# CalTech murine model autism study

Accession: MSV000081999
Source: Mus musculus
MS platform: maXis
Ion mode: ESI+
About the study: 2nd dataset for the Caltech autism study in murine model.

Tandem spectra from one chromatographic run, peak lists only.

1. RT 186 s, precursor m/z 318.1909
318.1927  100, 316.6740  8, 316.2477  8, 316.1757  10, 311.1528  14, 291.1215  7, 267.0489  7, 256.9867  10, 239.1014  9, 230.0196  9, 203.1033  8, 202.0434  8, 201.1239  8, 130.0493  8, 128.0770  8, 104.0537  12, 84.0817  7, 84.0333  7

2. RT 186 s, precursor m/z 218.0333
200.0703  8, 200.0222  8, 199.0903  11, 195.0161  43, 193.0404  8, 191.0375  9, 183.9971  17, 177.0073  33, 176.0230  9, 173.0885  11, 158.9950  53, 157.0736  10, 156.9770  19, 136.0761  9, 132.9610  12, 98.9743  100, 98.1010  13, 85.0254  26

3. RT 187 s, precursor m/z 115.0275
100.9398  100, 90.9449  73

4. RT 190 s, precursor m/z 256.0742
256.0740  6, 254.1092  16, 221.0869  8, 215.9917  11, 214.9839  18, 205.0445  7, 188.0947  7, 179.1105  6, 175.1232  6, 173.9866  21, 158.9379  7, 157.0105  6, 155.9735  25, 142.9514  11, 113.0537  10, 112.0498  100, 110.0967  7, 85.0268  7

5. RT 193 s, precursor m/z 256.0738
254.1142  10, 232.0515  5, 215.9968  5, 212.0651  5, 195.1367  5, 173.9802  14, 171.9898  9, 160.9740  6, 155.9721  20, 146.0216  5, 142.9453  5, 132.9586  11, 127.9985  5, 113.0577  5, 113.0394  6, 112.0487  100, 110.0692  8, 86.0973  11

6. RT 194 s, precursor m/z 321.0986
321.0993  72, 308.0940  16, 290.9680  11, 290.0823  17, 270.0647  13, 245.0655  11, 235.0163  25, 233.0590  12, 231.0429  49, 205.0625  23, 202.0354  11, 199.0696  14, 185.0366  13, 179.0499  15, 155.0814  16, 140.0172  21, 130.0489  100, 84.0421  60

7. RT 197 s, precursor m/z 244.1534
244.1551  100, 235.1216  7, 233.1474  7, 233.1048  7, 207.1619  6, 204.9844  6, 202.9832  7, 198.1147  7, 196.0696  6, 185.0775  16, 181.0835  7, 153.9405  7, 151.1449  7, 129.0963  9, 127.0862  7, 109.0284  7, 85.0267  36, 83.0482  12

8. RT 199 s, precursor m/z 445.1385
445.1435  100, 443.2857  14, 443.2323  16, 412.2270  12, 370.1010  15, 316.0949  21, 299.0685  19, 279.0873  13, 213.0675  22, 211.1440  13, 209.0888  14, 170.0257  51, 162.0251  18, 144.0105  16, 142.0318  12, 138.0524  22, 129.1033  25, 129.0640  18

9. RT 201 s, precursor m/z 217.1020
217.1020  100, 208.1039  15, 200.1626  13, 192.9839  16, 177.0050  17, 174.9821  24, 173.9776  15, 159.0119  26, 158.9800  13, 155.9744  52, 154.9404  13, 144.0786  42, 132.9367  17, 131.0838  14, 129.1042  24, 128.9841  13, 98.9738  31, 85.0235  12

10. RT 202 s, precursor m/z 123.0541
123.0517  100, 78.0335  5

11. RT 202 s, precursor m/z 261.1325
261.1303  100, 240.1395  10, 218.0306  10, 203.0206  11, 189.1301  10, 188.0684  24, 177.0064  42, 173.0025  10, 158.9939  59, 158.1011  12, 158.0098  10, 146.0572  10, 144.0816  12, 140.0010  21, 132.0483  10, 104.0720  11, 98.9753  31, 84.0407  12

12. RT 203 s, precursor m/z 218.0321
211.1133  55, 195.0459  66, 191.9910  55, 191.0225  59, 178.0175  68, 176.9464  77, 175.1149  91, 165.1291  100, 165.0060  68, 157.1053  68, 155.9745  64, 145.0669  59, 144.0811  55, 121.9924  59, 118.0846  82, 97.0667  89, 86.0894  59, 86.0066  73

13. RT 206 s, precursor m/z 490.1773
490.1778  100, 488.2702  6, 488.2292  7, 487.1989  5, 420.9122  6, 368.4345  6, 366.8315  6, 327.2056  7, 290.1206  9, 230.1514  6, 189.0804  6, 177.0266  9, 171.1120  8, 171.0587  18, 129.1000  18, 126.0365  11, 86.0943  6, 84.0423  7

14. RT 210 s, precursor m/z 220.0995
220.0981  100, 217.9538  10, 198.0244  10, 194.9996  11, 185.0984  12, 176.9280  11, 174.0158  10, 173.1298  8, 165.0050  11, 159.0855  7, 156.9118  7, 148.0427  8, 146.0236  6, 144.0753  8, 128.0499  8, 122.0669  11, 119.0827  7, 86.9908  8

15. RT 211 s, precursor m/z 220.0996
220.0980  100, 193.0758  8, 177.0050  21, 176.0712  28, 175.1184  7, 174.0584  18, 170.0604  9, 165.9992  11, 162.0527  13, 158.9924  26, 157.0278  11, 152.9990  11, 148.0437  26, 146.0727  7, 146.0277  8, 132.0787  10, 101.9789  9, 98.9737  7

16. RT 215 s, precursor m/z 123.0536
123.0541  100, 113.9638  19, 99.9477  3, 85.9449  3

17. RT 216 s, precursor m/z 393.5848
359.1384  5, 349.0683  5, 348.0681  30, 341.1244  7, 268.0993  4, 243.0854  10, 232.0847  6, 172.0843  5, 137.0640  7, 136.0606  100, 131.0853  4, 129.1015  8, 120.0787  7, 102.0529  5, 99.0444  4, 97.0306  4

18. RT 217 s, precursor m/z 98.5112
90.9880  100, 77.9971  67

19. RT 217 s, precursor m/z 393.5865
391.6650  10, 360.1335  5, 349.0703  8, 348.0688  56, 334.0855  8, 270.0971  5, 254.1244  6, 244.0896  6, 243.0850  5, 232.0824  7, 232.0595  5, 228.1106  5, 199.0717  5, 173.0901  6, 137.0641  6, 136.0610  100, 122.0700  5, 105.1141  4

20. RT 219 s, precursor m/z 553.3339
553.3340  100, 550.8038  6, 550.2702  5, 531.5010  5, 526.9871  10, 520.4481  5, 380.1768  6, 343.2300  19, 308.1661  6, 251.1028  5, 195.1125  5, 169.1331  22, 169.0945  5, 147.1127  9, 140.9939  5, 130.0877  8, 130.0526  5, 129.1011  6

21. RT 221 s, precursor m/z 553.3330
553.3328  100, 551.3231  3, 551.2102  3, 536.2827  2, 527.4851  2, 513.0765  3, 491.2775  2, 344.2404  3, 343.2291  8, 308.1568  8, 226.1280  3, 197.1285  3, 169.1317  10, 148.0603  2, 147.1123  9, 147.0921  3, 130.0870  5, 129.1010  6

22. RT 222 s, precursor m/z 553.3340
553.3315  100, 550.2682  6, 528.4922  5, 527.4918  8, 526.9952  11, 512.2325  5, 407.8489  4, 343.2411  6, 308.1586  8, 268.1315  5, 221.1209  4, 183.1094  5, 171.1096  5, 169.1337  6, 159.1069  4, 129.1004  4, 115.9580  4, 84.0436  7

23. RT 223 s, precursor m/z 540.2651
540.2655  91, 538.6191  41, 523.5955  36, 515.2939  44, 510.0050  51, 498.4927  99, 497.0313  41, 482.4544  38, 464.9150  41, 451.2739  42, 433.9299  37, 416.1877  42, 226.1555  38, 217.0876  42, 209.0918  35, 129.0984  100, 102.0542  42, 86.0955  47

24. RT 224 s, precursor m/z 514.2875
514.2875  100, 511.2926  9, 503.7795  5, 496.0928  8, 409.2171  8, 395.2261  7, 330.2031  7, 298.1714  15, 218.1186  7, 217.1171  68, 215.1389  9, 211.1427  8, 187.1405  8, 185.0904  27, 183.1435  7, 157.0963  31, 129.1033  13, 86.0949  10

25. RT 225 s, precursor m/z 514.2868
514.2853  100, 512.5156  5, 512.2856  6, 511.7790  6, 511.2516  7, 503.8662  5, 484.7658  5, 460.2366  6, 409.2147  12, 384.8907  5, 280.1673  7, 243.1340  6, 217.1173  67, 187.1385  6, 185.0908  9, 157.0961  18, 129.1004  9, 86.0943  6

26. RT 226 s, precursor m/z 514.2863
514.2849  100, 512.7658  11, 511.2709  13, 485.1871  10, 409.2218  15, 381.1906  11, 340.6568  11, 298.1806  18, 280.1649  15, 218.1197  10, 217.1178  56, 185.0903  32, 175.1097  12, 157.0923  23, 155.0827  10, 129.1009  18, 120.0787  11, 110.0710  12

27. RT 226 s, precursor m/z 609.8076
609.8098  100, 606.8177  16, 606.3309  17, 606.2906  21, 586.1238  25, 535.8145  16, 525.7745  19, 500.2760  14, 364.1981  22, 245.1135  18, 235.1158  15, 223.1044  44, 214.1283  23, 213.1237  18, 187.1120  16, 171.0234  15, 129.1026  15, 84.0821  17

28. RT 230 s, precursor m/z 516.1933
516.1923  100, 514.2823  2, 513.8867  2, 513.7714  4, 513.6016  2, 513.5485  2, 513.2748  4, 513.2193  4, 488.1945  2, 419.1384  2, 391.1450  2, 375.1146  3, 313.1863  2, 197.0728  3, 194.1005  3, 177.0345  2, 120.0785  2, 96.0796  7

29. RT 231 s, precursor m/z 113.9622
113.9628  100, 100.9423  8, 90.9468  6, 90.0038  12, 83.0584  9

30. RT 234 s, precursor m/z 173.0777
173.0786  100, 156.1058  21, 155.9704  18, 150.9645  15, 150.0470  28, 149.9421  14, 149.0013  13, 140.0366  19, 132.9678  15, 132.1455  12, 132.1000  50, 131.9274  20, 128.1035  49, 127.0411  14, 97.9845  14, 90.9001  14, 87.0786  15, 86.0945  21

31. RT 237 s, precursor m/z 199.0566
199.0581  100, 197.0198  7, 193.0308  7, 178.0280  5, 177.0082  8, 175.1009  8, 174.9866  11, 159.0006  15, 157.9731  8, 156.9808  7, 155.9755  5, 139.9969  5, 133.9602  5, 133.1008  6, 123.0765  7, 116.9826  12, 113.0037  5, 98.9741  52

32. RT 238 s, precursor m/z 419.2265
419.2265  100, 417.2119  8, 417.1439  9, 394.2197  9, 388.6568  7, 363.1507  7, 353.1369  7, 352.2037  7, 272.1605  28, 245.1310  13, 237.2504  8, 223.1610  7, 197.1250  13, 175.1050  8, 169.1320  29, 155.0823  9, 121.0816  10, 120.0813  32

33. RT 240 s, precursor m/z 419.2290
419.2278  100, 417.6944  10, 404.1891  8, 344.1959  18, 272.1602  25, 260.0793  7, 245.1310  19, 237.1290  11, 230.1523  7, 201.1224  9, 169.1359  9, 166.0865  7, 165.0601  8, 162.0903  8, 132.0944  7, 120.0826  8, 120.0609  9, 86.0909  11

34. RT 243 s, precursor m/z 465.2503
465.2463  100, 462.9024  25, 462.5631  28, 459.9435  21, 459.2753  34, 456.2412  19, 379.2239  46, 309.0873  21, 308.0907  19, 281.0858  20, 244.1622  38, 215.0972  29, 147.1099  29, 136.0781  19, 129.1003  55, 127.0516  38, 120.0792  32, 86.0963  24

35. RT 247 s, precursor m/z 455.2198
455.2204  100, 453.0413  13, 447.2430  19, 420.4065  13, 392.9429  12, 392.1564  15, 384.1963  17, 243.0733  14, 213.0524  14, 211.1416  12, 199.1136  15, 198.1316  13, 168.0690  13, 145.0570  14, 129.1034  34, 116.0700  25, 104.0509  12, 86.0939  40

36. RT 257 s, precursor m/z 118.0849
118.0859  100, 92.0133  10

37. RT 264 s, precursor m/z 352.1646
352.1687  83, 223.0176  4, 205.0964  34, 189.0820  4, 188.0711  56, 160.0937  4, 146.0576  20, 144.0811  6, 121.0785  5, 120.0803  100

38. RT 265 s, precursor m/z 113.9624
113.9630  100, 102.9636  5

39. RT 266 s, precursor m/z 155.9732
155.9717  100, 150.9702  12, 144.0482  10, 142.9532  5, 132.9544  7, 131.0242  11, 129.9946  11, 128.0217  12, 117.0694  10, 114.9503  8, 114.0640  10, 111.9832  16, 96.9988  8, 90.9437  12

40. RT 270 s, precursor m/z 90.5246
88.0186  25, 88.0037  21, 87.0036  100, 77.9835  16

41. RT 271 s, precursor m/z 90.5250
88.0251  10, 87.0038  100, 80.0068  9, 77.9977  46

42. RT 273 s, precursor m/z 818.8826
818.8859  100, 817.3495  9, 816.4384  6, 816.4011  6, 815.4200  9, 638.3240  8, 570.6672  7, 555.5803  6, 333.1698  18, 244.1278  16, 226.1186  14, 213.0849  10, 201.1228  7, 198.1271  9, 169.0974  7, 130.1056  8, 129.0994  40, 120.0829  7

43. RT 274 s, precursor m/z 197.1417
197.1380  18, 189.1264  12, 186.1932  22, 182.1847  11, 180.9713  12, 174.0626  13, 173.9849  80, 172.1694  18, 169.0633  12, 161.0490  12, 155.9741  100, 155.1454  11, 147.0326  9, 133.0862  11, 132.9565  14, 104.9996  19, 93.0665  10, 83.0833  10

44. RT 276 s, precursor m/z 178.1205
178.1208  100, 166.9738  9, 159.0083  7, 157.0267  16, 131.0023  8, 130.0595  11, 98.9734  23, 91.0586  11

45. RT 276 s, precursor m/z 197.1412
197.1451  18, 194.1893  9, 186.1829  16, 186.0150  14, 179.1067  17, 173.9861  57, 158.1555  12, 155.9739  100, 150.9644  9, 142.9512  16, 140.9564  10, 132.9549  20, 121.9919  12, 119.0434  9, 104.9965  23, 95.0842  10, 93.0894  14, 84.9596  11

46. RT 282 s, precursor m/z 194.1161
194.1143  100, 192.0122  10, 172.9619  8, 167.0392  8, 166.0122  5, 159.1073  7, 158.9423  8, 153.9467  10, 151.9504  6, 140.0682  8, 136.0562  7, 133.0825  8, 132.0559  8, 119.0240  10, 109.1026  7, 89.0589  8

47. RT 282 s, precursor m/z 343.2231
343.2200  100, 341.2627  4, 341.1018  5, 309.7598  4, 239.0922  3, 224.9673  3, 216.9035  3, 201.0766  3, 193.0672  3, 182.1241  4, 160.0918  4, 145.1061  4, 144.1023  7, 132.0088  5, 130.0523  4, 103.0343  4, 86.0992  3, 85.0266  18

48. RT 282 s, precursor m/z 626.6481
626.6479  100, 625.0744  23, 624.9445  22, 624.6656  17, 624.3439  22, 624.2994  25, 623.5825  22, 623.3210  16, 616.6039  19, 592.0300  17, 591.3474  18, 568.6625  16, 512.7055  19, 350.1069  17, 284.0716  16, 129.1006  43, 120.0779  29, 86.0923  19

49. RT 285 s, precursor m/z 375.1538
375.1485  33, 359.1266  6, 341.0959  8, 331.0573  8, 280.1754  8, 259.1283  9, 254.0845  7, 229.1525  7, 218.0892  6, 205.8730  6, 197.1142  8, 196.0559  10, 195.0817  7, 194.0797  100, 176.9855  8, 166.0507  7, 152.0677  16, 143.0092  7

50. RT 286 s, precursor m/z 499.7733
497.9314  18, 497.5968  27, 471.2708  25, 418.2422  20, 417.2440  40, 358.7059  24, 302.1678  74, 237.1315  40, 217.0812  19, 201.1183  26, 170.0590  27, 159.0883  100, 144.0755  18, 132.0787  23, 129.1016  46, 120.0786  21, 110.0694  19, 86.0953  99

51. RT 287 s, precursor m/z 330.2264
330.2289  100, 328.6540  8, 285.7812  9, 273.1181  10, 271.1744  8, 223.0247  10, 209.0917  7, 207.9717  12, 205.9894  9, 155.1234  9, 152.0328  8, 127.1100  17, 120.0767  7, 114.1001  9, 110.0735  9, 109.1002  14, 86.0946  7, 85.0288  18

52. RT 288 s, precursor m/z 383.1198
383.1254  100, 373.2456  10, 352.8145  6, 349.9948  6, 347.2138  6, 342.1451  9, 289.0627  6, 283.1431  7, 279.0412  6, 267.0852  6, 246.8403  9, 235.0956  9, 179.0430  6, 175.0795  6, 143.0784  7, 135.0095  8, 102.0503  6, 86.0973  8

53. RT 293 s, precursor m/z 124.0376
124.0373  100, 113.9609  10, 90.9377  2

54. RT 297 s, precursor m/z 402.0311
397.0249  28, 387.0093  8, 379.0144  100, 361.9967  8, 361.0018  67, 317.0754  9, 315.0614  7, 299.0615  25, 284.0246  7, 281.0470  8, 234.1329  10, 220.0343  7, 203.0018  10, 195.0038  8, 184.9956  10, 176.9870  8, 163.9856  7, 123.0458  8

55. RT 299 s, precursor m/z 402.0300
397.0258  9, 394.2289  11, 380.0206  22, 379.0149  100, 365.0627  10, 361.6874  8, 361.0082  28, 343.7642  8, 337.9593  9, 317.0669  12, 299.0601  18, 281.0447  12, 277.0140  11, 260.1205  8, 247.0702  12, 245.0616  10, 195.0020  8, 165.1108  10

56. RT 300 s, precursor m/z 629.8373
629.8391  100, 623.7090  24, 622.8284  21, 609.2024  21, 604.8233  23, 541.2687  23, 401.2314  19, 340.0624  17, 314.1704  18, 233.1533  21, 214.1221  18, 201.1219  19, 195.1114  18, 184.0724  25, 153.0698  21, 148.0591  23, 136.0756  29, 86.0945  43

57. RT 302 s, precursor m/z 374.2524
374.2510  100, 354.1185  4, 350.0450  5, 330.6930  4, 326.1924  5, 317.1478  3, 303.0786  4, 298.1747  4, 297.1708  12, 192.0765  5, 153.1258  7, 136.1184  6, 135.1141  19, 133.9845  4, 130.0453  4, 119.0765  4, 97.0634  4, 85.0258  5

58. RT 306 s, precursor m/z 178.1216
178.1234  100, 166.9944  8, 160.0997  13, 152.0630  11, 135.0308  7, 119.0418  12, 98.9744  8, 89.0610  9

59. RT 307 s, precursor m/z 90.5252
88.0223  9, 87.0030  100, 79.0171  26, 77.9975  35

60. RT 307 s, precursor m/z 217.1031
217.1020  100, 215.0154  14, 202.1793  9, 195.0123  16, 191.0260  8, 185.0594  15, 184.0217  15, 181.0590  15, 174.9767  8, 173.9812  9, 155.0130  12, 140.0010  16, 101.0135  14, 98.9794  20, 83.0475  16

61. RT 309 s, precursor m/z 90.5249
88.0189  14, 87.0643  5, 87.0050  100, 82.9954  34, 79.0162  25

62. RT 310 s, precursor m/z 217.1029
217.1036  100, 211.0237  6, 197.0175  8, 177.0033  8, 176.0271  6, 174.9995  13, 168.9671  6, 159.9865  10, 158.9977  12, 155.9692  6, 149.9880  8, 147.9427  8, 140.0008  6, 135.9667  8, 130.0675  7, 119.0348  8, 117.0014  7, 98.9762  8

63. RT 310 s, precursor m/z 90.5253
88.0297  13, 87.0664  7, 87.0028  100, 86.9663  6, 77.9988  31

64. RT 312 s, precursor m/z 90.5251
88.0063  8, 87.0037  100, 82.9965  16, 77.9974  17

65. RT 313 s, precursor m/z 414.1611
412.1896  19, 373.0915  20, 306.9826  15, 299.1355  23, 293.1394  58, 284.1400  39, 282.1178  19, 275.1277  74, 257.0085  15, 254.1244  27, 239.1161  42, 233.1212  31, 229.1007  16, 226.1096  23, 226.0156  15, 220.0394  14, 122.0259  100, 111.1096  15

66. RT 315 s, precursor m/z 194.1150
194.1171  100, 191.9985  11, 190.8775  12, 188.9762  9, 158.9688  12, 156.0728  10, 149.0149  20, 148.9828  8, 146.9962  13, 140.0186  12, 135.0443  49, 133.1018  6, 130.9958  10, 129.0684  5, 117.0665  10, 109.9903  11, 100.9882  9, 82.9431  7

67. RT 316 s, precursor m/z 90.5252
88.5234  17, 87.0030  100, 79.5177  13, 77.9981  21

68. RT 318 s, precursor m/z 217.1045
217.1058  100, 204.0688  10, 200.9706  7, 198.0670  10, 195.9639  9, 192.9760  6, 188.0098  7, 185.0746  12, 181.0566  8, 176.0999  9, 158.0153  11, 156.9597  10, 152.9785  7, 149.9665  7, 133.9265  11, 121.1013  7, 111.9837  7, 105.0322  9

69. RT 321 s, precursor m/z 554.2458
554.2480  100, 552.2995  7, 544.7804  8, 537.2441  8, 518.2223  16, 510.4999  12, 487.7031  9, 479.0515  8, 472.9398  8, 452.7828  8, 414.1917  9, 389.9534  8, 284.1354  10, 253.0920  8, 237.1188  7, 213.1280  9, 204.0835  7, 130.0504  7

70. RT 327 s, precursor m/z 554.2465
554.2425  100, 552.2405  15, 550.9863  10, 536.2324  22, 534.3777  8, 534.2184  10, 531.4974  19, 524.3300  8, 519.5147  10, 518.2127  9, 494.7858  9, 454.9269  8, 418.1795  18, 344.1452  9, 281.9959  8, 217.9758  10, 217.0994  8, 173.0632  11

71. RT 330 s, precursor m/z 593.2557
582.2292  4, 572.2460  4, 570.2440  41, 555.2339  7, 553.2368  32, 553.1719  5, 552.2305  100, 537.2420  5, 535.2206  10, 534.2144  15, 457.2472  5, 267.0297  4, 261.0873  5, 193.0398  4, 184.0705  5, 146.0670  4, 120.0823  4, 86.0959  11

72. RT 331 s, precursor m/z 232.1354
232.1329  100, 216.1372  8, 215.1116  11, 213.0792  8, 203.0282  7, 189.0865  9, 186.1191  6, 141.0944  7, 133.0786  7, 129.1463  8, 128.1439  25, 127.0304  6, 125.9910  6, 113.0787  8, 111.1159  7, 98.9602  5, 88.0207  7, 86.9894  9

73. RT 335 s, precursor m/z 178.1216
170.1280  70, 163.9250  76, 153.9408  67, 150.9987  61, 139.0339  73, 120.9624  70, 98.9788  100, 97.9885  76

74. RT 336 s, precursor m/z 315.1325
315.1285  64, 298.1231  31, 297.1215  83, 291.0193  10, 269.1296  9, 259.0421  11, 256.1179  25, 255.1134  100, 240.0797  16, 227.1184  49, 226.0991  9, 212.0921  24, 211.0845  18, 208.9818  13, 205.9798  12, 183.9520  9, 164.9492  10, 148.0753  9
